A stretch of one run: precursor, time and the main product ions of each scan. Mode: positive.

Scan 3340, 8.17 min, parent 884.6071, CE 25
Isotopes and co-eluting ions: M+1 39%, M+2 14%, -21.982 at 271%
+++ over 50%: 884.6073. ++ 10 to 50%: 184.0735. + up to 10%: 283.0193, 722.5573, 221.1564, 86.0972.

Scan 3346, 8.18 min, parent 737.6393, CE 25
+++ over 50%: 184.0735. + up to 10%: 86.0971.

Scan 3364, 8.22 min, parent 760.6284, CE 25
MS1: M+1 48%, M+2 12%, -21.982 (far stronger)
+++ over 50%: 577.5632, 701.5555. ++ 10 to 50%: 760.6285, 86.0971, 146.9819. + up to 10%: 77.9501, 537.5703.

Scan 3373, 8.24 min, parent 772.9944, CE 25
+++ over 50%: 184.0735. ++ 10 to 50%: 185.0769. + up to 10%: 186.0780, 86.0970, 125.0001, 385.2717, 527.5734.

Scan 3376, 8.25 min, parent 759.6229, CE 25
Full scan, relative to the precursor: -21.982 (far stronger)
+++ over 50%: 576.5567, 700.5497. ++ 10 to 50%: 759.6235, 86.0971, 184.0735, 146.9820, 577.5663. + up to 10%: 701.5510, 185.0763, 570.5477, 554.5698, 536.5582.

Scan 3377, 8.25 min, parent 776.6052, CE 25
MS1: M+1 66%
+++ over 50%: 184.0735. ++ 10 to 50%: 162.9558, 717.5298, 86.0971, 776.5960. + up to 10%: 593.5372.

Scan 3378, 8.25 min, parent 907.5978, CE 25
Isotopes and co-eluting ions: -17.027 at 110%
+++ over 50%: 286.9903. + up to 10%: 184.0729, 630.5427, 688.3917, 343.3131, 839.3335, 778.7186, 224.9893, 227.1125.

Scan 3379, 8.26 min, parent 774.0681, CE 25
+++ over 50%: 184.0740. ++ 10 to 50%: 589.5182, 186.0786, 106.0126, 105.9717, 89.8778, 129.9398.

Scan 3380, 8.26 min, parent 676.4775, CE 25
+++ over 50%: 184.0735. + up to 10%: 86.0969, 282.2785, 132.6128.

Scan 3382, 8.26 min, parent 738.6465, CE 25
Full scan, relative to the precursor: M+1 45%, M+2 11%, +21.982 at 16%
+++ over 50%: 184.0735. + up to 10%: 86.0971.

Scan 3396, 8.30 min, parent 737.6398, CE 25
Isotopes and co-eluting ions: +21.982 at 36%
+++ over 50%: 184.0735. + up to 10%: 86.0971.

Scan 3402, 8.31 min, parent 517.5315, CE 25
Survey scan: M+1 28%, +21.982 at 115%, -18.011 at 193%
+++ over 50%: 257.2969. ++ 10 to 50%: 103.1155. + up to 10%: 346.2357, 275.3075, 386.9280.

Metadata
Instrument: Thermo Q Exactive Orbitrap
Method: positive ion mode
Run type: pooled QC
This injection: sample source: Renal cancer cells (RCC4) Factor Value[Ion; material: Renal cancer cells (RCC4)
Project: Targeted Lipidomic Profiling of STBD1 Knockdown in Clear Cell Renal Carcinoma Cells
